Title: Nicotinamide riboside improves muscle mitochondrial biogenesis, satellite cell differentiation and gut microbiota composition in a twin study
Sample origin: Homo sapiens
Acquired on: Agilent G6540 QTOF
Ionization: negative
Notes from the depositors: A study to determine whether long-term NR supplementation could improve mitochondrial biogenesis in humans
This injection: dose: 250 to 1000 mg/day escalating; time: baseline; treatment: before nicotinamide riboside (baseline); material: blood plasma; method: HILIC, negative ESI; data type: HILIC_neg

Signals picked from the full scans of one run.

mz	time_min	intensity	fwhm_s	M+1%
452.997	6.54	8.2e2	8	-
300.994	6.55	8.4e2	15	-
226.993	6.56	9.2e2	8	-
734.988	6.57	1.0e3	10	-
350.995	6.57	9.0e2	9	-
707.002	6.57	8.4e2	11	-
314.990	6.58	1.2e3	64	-
318.983	6.58	1.1e3	8	-
572.996	6.58	9.8e2	58	-
394.989	6.58	8.9e2	16	-
472.995	6.58	8.7e2	9	-
346.992	6.58	8.2e2	9	-
274.994	6.58	8.2e2	7	-
634.999	6.58	8.1e2	17	-
438.995	6.59	9.1e2	7	-
488.993	6.59	8.6e2	21	-
553.005	6.59	8.3e2	6	-
699.003	6.60	1.0e3	10	-
338.994	6.60	9.3e2	11	-
432.993	6.61	1.1e3	15	-
584.999	6.61	8.7e2	8	-
338.989	6.61	8.6e2	8	-
534.998	6.61	8.1e2	18	-
504.999	6.62	9.5e2	11	-
388.995	6.62	9.4e2	28	-
569.004	6.62	9.0e2	18	-
418.999	6.62	8.9e2	5	-
259.002	6.62	8.4e2	7	-
272.996	6.62	8.2e2	10	-
482.993	6.63	9.6e2	5	-
581.002	6.63	9.4e2	24	-
536.999	6.63	8.8e2	16	-
436.992	6.63	8.6e2	28	-
342.995	6.63	8.4e2	5	-
318.987	6.64	1.1e3	4	-
525.000	6.64	1.1e3	18	-
582.998	6.64	9.3e2	42	-
412.988	6.65	9.7e2	7	-
548.997	6.65	9.2e2	26	-
406.995	6.65	8.8e2	24	-
516.992	6.65	8.6e2	9	-
416.998	6.66	9.9e2	24	-
336.993	6.66	8.9e2	13	-
404.996	6.66	8.3e2	12	-
258.998	6.66	8.2e2	6	-
350.989	6.67	1.1e3	10	-
226.985	6.67	9.4e2	7	-
515.002	6.67	8.9e2	4	-
498.996	6.67	8.7e2	28	-
356.995	6.68	1.0e3	11	-
418.990	6.68	9.4e2	12	-
508.999	6.68	9.2e2	9	-
466.998	6.68	8.8e2	9	-
478.999	6.68	8.2e2	21	-
296.997	6.69	9.6e2	14	-
547.003	6.69	8.2e2	6	-
424.983	6.69	8.1e2	4	-
434.994	6.70	1.0e3	13	-
460.986	6.70	8.6e2	10	-
456.999	6.70	8.1e2	5	-
340.995	6.71	8.6e2	5	-
384.996	6.71	8.4e2	11	-
781.004	6.71	8.2e2	23	-
470.998	6.72	8.8e2	9	-
322.994	6.72	8.8e2	12	-
616.999	6.72	8.7e2	15	-
526.995	6.72	8.5e2	22	-
472.999	6.73	1.1e3	24	-
512.998	6.73	8.7e2	28	-
709.011	6.73	8.6e2	10	-
783.004	6.73	8.1e2	9	-
422.964	6.74	1.1e3	4	-
350.995	6.74	1.1e3	7	-
400.999	6.74	9.4e2	4	-
422.992	6.74	9.1e2	12	-
304.990	6.74	8.3e2	4	-
450.993	6.75	1.0e3	6	-
733.004	6.75	9.1e2	23	-
452.998	6.76	9.5e2	24	-
318.992	6.76	9.2e2	5	-
516.999	6.76	9.1e2	21	-
510.997	6.76	8.5e2	9	-
638.997	6.76	8.2e2	22	-
366.993	6.77	9.1e2	12	-
420.997	6.77	8.7e2	18	-
728.999	6.79	9.4e2	6	-
454.994	6.79	8.8e2	13	-
587.002	6.79	8.6e2	20	-
268.990	6.79	8.2e2	5	-
334.996	6.80	1.1e3	17	-
240.993	6.81	8.2e2	8	-
294.986	6.82	1.2e3	59	-
274.994	6.82	1.2e3	12	-
390.992	6.82	9.2e2	7	-
352.997	6.82	8.8e2	6	-
466.995	6.83	9.7e2	13	-
494.995	6.83	8.1e2	22	-
470.991	6.84	1.1e3	7	-
579.000	6.84	9.1e2	28	-
546.997	6.84	8.3e2	26	-
338.991	6.85	9.8e2	19	-
447.002	6.85	9.1e2	17	-
464.995	6.85	8.1e2	12	-
432.996	6.86	9.0e2	12	-
468.996	6.86	8.7e2	9	-
719.005	6.86	8.5e2	10	-
408.993	6.87	1.0e3	53	-
642.999	6.87	9.0e2	10	-
384.991	6.87	8.3e2	7	-
549.004	6.88	1.0e3	10	-
340.993	6.88	8.4e2	4	-
494.985	6.88	8.2e2	4	-
492.993	6.88	8.1e2	13	-
581.002	6.89	9.6e2	4	-
246.987	6.89	9.6e2	5	-
484.995	6.89	9.3e2	34	-
599.002	6.89	8.3e2	3	-
601.000	6.90	9.9e2	10	-
522.994	6.90	9.8e2	20	-
434.998	6.90	9.3e2	9	-
483.000	6.90	8.7e2	24	-
472.998	6.90	8.6e2	4	-
250.994	6.90	8.4e2	20	-
709.000	6.90	8.3e2	12	-
468.994	6.91	1.0e3	17	-
324.990	6.91	9.7e2	6	-
360.996	6.91	8.1e2	13	-
390.999	6.92	9.5e2	25	-
386.990	6.92	9.4e2	15	-
532.994	6.92	9.0e2	15	-
669.006	6.92	8.9e2	15	-
627.003	6.92	8.5e2	23	-
605.000	6.93	9.7e2	31	-
551.000	6.93	9.0e2	4	-
342.986	6.93	8.9e2	16	-
663.006	6.93	8.7e2	12	-
322.994	6.93	8.4e2	23	-
376.991	6.94	1.1e3	18	-
300.992	6.94	1.1e3	7	-
226.994	6.94	1.0e3	20	-
316.990	6.94	9.5e2	28	-
400.996	6.94	9.5e2	13	-
520.995	6.94	9.4e2	19	-
268.986	6.95	1.0e3	23	-
458.991	6.95	9.7e2	18	-
633.000	6.95	9.1e2	34	-
506.994	6.95	8.6e2	35	-
448.998	6.95	8.3e2	15	-
344.996	6.96	9.5e2	11	-
352.989	6.96	8.1e2	6	-
306.995	6.97	9.5e2	12	-
640.993	6.97	8.7e2	6	-
318.988	6.98	9.2e2	21	-
374.989	6.98	8.9e2	6	-
312.991	6.98	8.6e2	5	-
561.006	6.98	8.4e2	7	-
529.005	6.98	8.2e2	7	-
540.994	6.99	9.6e2	51	-
667.002	6.99	9.6e2	28	-
256.986	6.99	9.2e2	27	-
350.992	6.99	8.4e2	4	-
480.992	6.99	8.4e2	13	-
434.992	7.00	9.6e2	10	-
645.005	7.01	8.3e2	8	-
218.989	7.02	9.0e2	26	-
615.002	7.02	9.0e2	10	-
586.997	7.02	8.4e2	18	-
300.993	7.03	1.0e3	24	-
506.996	7.03	8.8e2	21	-
426.989	7.04	9.8e2	20	-
514.997	7.04	8.8e2	7	-
647.002	7.04	8.3e2	63	-
548.994	7.04	8.2e2	12	-
324.993	7.05	9.8e2	19	-
410.993	7.05	8.9e2	14	-
536.999	7.05	8.6e2	28	-
599.002	7.05	8.3e2	17	-
230.987	7.07	9.6e2	42	-
398.996	7.07	8.7e2	6	-
314.988	7.08	1.1e3	4	-
502.995	7.08	9.0e2	59	-
376.991	7.09	1.1e3	21	-
420.996	7.09	8.7e2	28	-
746.998	7.09	8.7e2	4	-
534.996	7.09	8.3e2	12	-
622.999	7.09	8.2e2	26	-
392.988	7.10	9.8e2	20	-
326.994	7.10	9.4e2	21	-
482.995	7.10	8.9e2	9	-
404.996	7.10	8.7e2	9	-
490.994	7.10	8.6e2	20	-
372.997	7.11	1.0e3	33	-
796.999	7.11	8.5e2	7	-
470.994	7.11	8.1e2	18	-
552.996	7.12	1.0e3	34	-
384.994	7.12	1.0e3	14	-
550.991	7.12	9.7e2	15	-
428.994	7.12	8.5e2	44	-
652.991	7.12	8.1e2	10	-
577.000	7.12	8.1e2	23	-
442.993	7.13	8.5e2	16	-
528.997	7.13	8.2e2	12	-
669.004	7.14	8.3e2	10	-
510.998	7.14	8.2e2	9	-
659.007	7.14	8.1e2	6	-
358.995	7.15	1.3e3	65	-
531.004	7.15	9.3e2	10	-
340.995	7.15	8.3e2	7	-
452.993	7.15	8.1e2	7	-
518.995	7.17	8.4e2	19	-
438.991	7.17	8.4e2	8	-
440.996	7.18	1.1e3	14	-
488.995	7.18	1.0e3	10	-
344.992	7.18	8.9e2	17	-
396.991	7.18	8.9e2	4	-
554.997	7.18	8.3e2	20	-
354.995	7.19	8.3e2	9	-
402.989	7.19	8.3e2	13	-
320.999	7.19	8.1e2	5	-
697.003	7.20	8.1e2	9	-
262.995	7.21	9.8e2	14	-
485.003	7.21	8.5e2	11	-
286.996	7.21	8.2e2	5	-
244.989	7.22	1.1e3	6	-
574.996	7.22	8.1e2	35	-
473.002	7.23	1.1e3	10	-
566.994	7.23	1.0e3	11	-
268.989	7.23	1.0e3	9	-
432.993	7.23	8.9e2	10	-
414.999	7.23	8.6e2	20	-
549.002	7.23	8.1e2	15	-
499.002	7.24	8.9e2	4	-
701.003	7.24	8.2e2	29	-
468.991	7.25	9.3e2	9	-
639.003	7.25	8.1e2	15	-
458.992	7.26	9.2e2	22	-
389.000	7.26	9.0e2	17	-
488.989	7.26	8.7e2	7	-
338.992	7.26	8.6e2	12	-
318.989	7.26	8.5e2	9	-
436.986	7.26	8.4e2	5	-
551.002	7.26	8.2e2	27	-
522.993	7.26	8.2e2	4	-
344.986	7.26	8.2e2	7	-
333.001	7.26	8.1e2	7	-
698.998	7.27	9.9e2	10	-
538.999	7.27	8.8e2	7	-
452.995	7.27	8.7e2	36	-
364.998	7.27	8.1e2	5	-
538.991	7.28	1.1e3	4	-
334.995	7.28	1.1e3	7	-
244.987	7.28	1.0e3	31	-
725.012	7.28	8.6e2	8	-
418.994	7.29	1.2e3	46	-
533.001	7.29	9.9e2	15	-
608.994	7.29	8.2e2	20	-
346.996	7.29	8.1e2	27	-
400.996	7.29	8.1e2	7	-
426.989	7.31	8.5e2	9	-
339.000	7.32	1.1e3	6	-
186.103	7.32	1.0e3	9	-
438.997	7.32	8.2e2	19	-
600.996	7.34	9.6e2	13	-
268.987	7.34	9.3e2	24	-
490.995	7.34	9.0e2	19	-
348.996	7.34	8.1e2	11	-
434.992	7.36	1.1e3	4	-
537.000	7.37	8.7e2	18	-
587.002	7.38	8.6e2	25	-
733.010	7.38	8.4e2	15	-
456.996	7.38	8.1e2	12	-
494.998	7.39	9.5e2	14	-
612.998	7.39	8.4e2	11	-
476.999	7.40	8.5e2	9	-
390.998	7.41	1.1e3	20	-
654.999	7.41	8.3e2	39	-
582.994	7.41	8.1e2	11	-
550.994	7.41	8.1e2	9	-
318.983	7.42	1.0e3	15	-
558.997	7.42	8.7e2	12	-
384.997	7.42	8.5e2	12	-
333.000	7.43	9.1e2	4	-
438.992	7.43	8.3e2	10	-
376.988	7.44	1.2e3	23	-
406.994	7.44	9.2e2	6	-
586.993	7.44	8.8e2	6	-
474.991	7.44	8.3e2	17	-
338.993	7.45	9.0e2	6	-
621.004	7.45	8.1e2	28	-
504.997	7.46	1.1e3	29	-
400.998	7.46	1.1e3	6	-
779.003	7.46	9.5e2	2	-
322.997	7.46	8.6e2	8	-
468.995	7.47	1.0e3	12	-
470.992	7.48	8.8e2	42	-
592.996	7.48	8.5e2	6	-
488.995	7.49	9.0e2	13	-
336.995	7.49	9.0e2	21	-
619.005	7.49	8.3e2	4	-
386.995	7.49	8.2e2	7	-
625.007	7.49	8.1e2	15	-
382.997	7.50	1.1e3	10	-
259.001	7.50	9.6e2	18	-
354.995	7.51	1.2e3	5	-
440.995	7.51	9.1e2	17	-
606.996	7.51	8.9e2	17	-
366.992	7.51	8.7e2	11	-
518.989	7.51	8.7e2	9	-
218.989	7.52	1.0e3	31	-
522.999	7.52	9.3e2	38	-
296.993	7.52	9.0e2	4	-
424.993	7.52	8.9e2	12	-
466.997	7.52	8.1e2	15	-
432.992	7.53	1.0e3	18	-
568.999	7.53	8.9e2	9	-
350.992	7.55	9.4e2	30	-
246.961	7.57	9.5e2	4	-
134.866	7.57	9.3e2	9	-
596.996	7.58	9.7e2	15	-
162.839	7.59	9.3e2	6	-
616.994	7.60	8.4e2	21	-
268.990	7.60	8.2e2	9	-
314.992	7.61	9.9e2	6	-
421.000	7.61	9.4e2	8	-
422.994	7.62	9.6e2	9	-
606.996	7.62	9.1e2	31	-
444.998	7.63	8.5e2	5	-
188.999	7.63	8.4e2	9	-
450.989	7.64	9.5e2	13	-
226.990	7.64	8.7e2	9	-
338.993	7.64	8.6e2	5	-
697.006	7.64	8.3e2	17	-
717.003	7.65	9.1e2	9	-
512.999	7.65	8.2e2	16	-
226.994	7.66	1.0e3	29	-
695.006	7.66	1.0e3	7	-
350.996	7.66	9.7e2	12	-
563.002	7.66	8.2e2	12	-
341.001	7.66	8.1e2	39	-
430.999	7.67	9.1e2	10	-
691.005	7.67	8.6e2	7	-
474.989	7.67	8.6e2	12	-
294.983	7.68	9.9e2	4	-
520.997	7.68	9.4e2	12	-
544.993	7.68	8.6e2	34	-
318.987	7.69	9.1e2	12	-
490.995	7.71	9.4e2	40	-
683.000	7.71	8.1e2	7	-
486.991	7.72	1.1e3	8	-
350.992	7.72	9.6e2	24	-
574.997	7.72	8.8e2	21	-
326.991	7.74	1.3e3	50	-
324.992	7.74	1.1e3	30	-
300.994	7.74	1.0e3	28	-
316.987	7.74	9.7e2	6	-
288.995	7.74	8.4e2	5	-
346.996	7.75	1.0e3	11	-
587.000	7.75	8.8e2	18	-
568.999	7.75	8.4e2	23	-
665.003	7.76	8.8e2	16	-
631.004	7.76	8.7e2	10	-
434.989	7.76	8.5e2	7	-
505.000	7.76	8.3e2	12	-
356.997	7.78	9.2e2	22	-
454.999	7.78	8.8e2	23	-
446.998	7.79	8.4e2	7	-
320.996	7.79	8.4e2	11	-
422.997	7.79	8.4e2	7	-
549.000	7.80	1.0e3	21	-
428.998	7.80	9.5e2	18	-
518.997	7.80	8.2e2	11	-
532.997	7.81	8.5e2	15	-
572.997	7.81	8.5e2	45	-
442.996	7.82	8.8e2	12	-
372.991	7.82	8.7e2	13	-
554.999	7.82	8.4e2	20	-
537.004	7.82	8.2e2	4	-
370.997	7.83	9.5e2	15	-
517.000	7.83	9.3e2	13	-
400.993	7.83	9.0e2	18	-
502.997	7.83	9.0e2	25	-
352.993	7.84	9.1e2	9	-
318.985	7.85	8.9e2	7	-
384.992	7.85	8.4e2	34	-
545.001	7.86	8.1e2	12	-
376.988	7.88	9.7e2	15	-
500.995	7.89	1.0e3	30	-
502.991	7.89	8.6e2	8	-
667.002	7.90	9.0e2	29	-
332.996	7.90	8.4e2	25	-
268.986	7.91	1.2e3	31	-
302.992	7.91	9.3e2	14	-
418.991	7.91	8.4e2	22	-
336.861	7.92	1.2e3	4	-
408.993	7.92	1.0e3	31	-
468.993	7.94	1.1e3	12	-
863.008	7.94	8.2e2	10	-
530.998	7.95	9.2e2	15	-
400.989	7.96	9.6e2	4	-
308.998	7.96	8.1e2	10	-
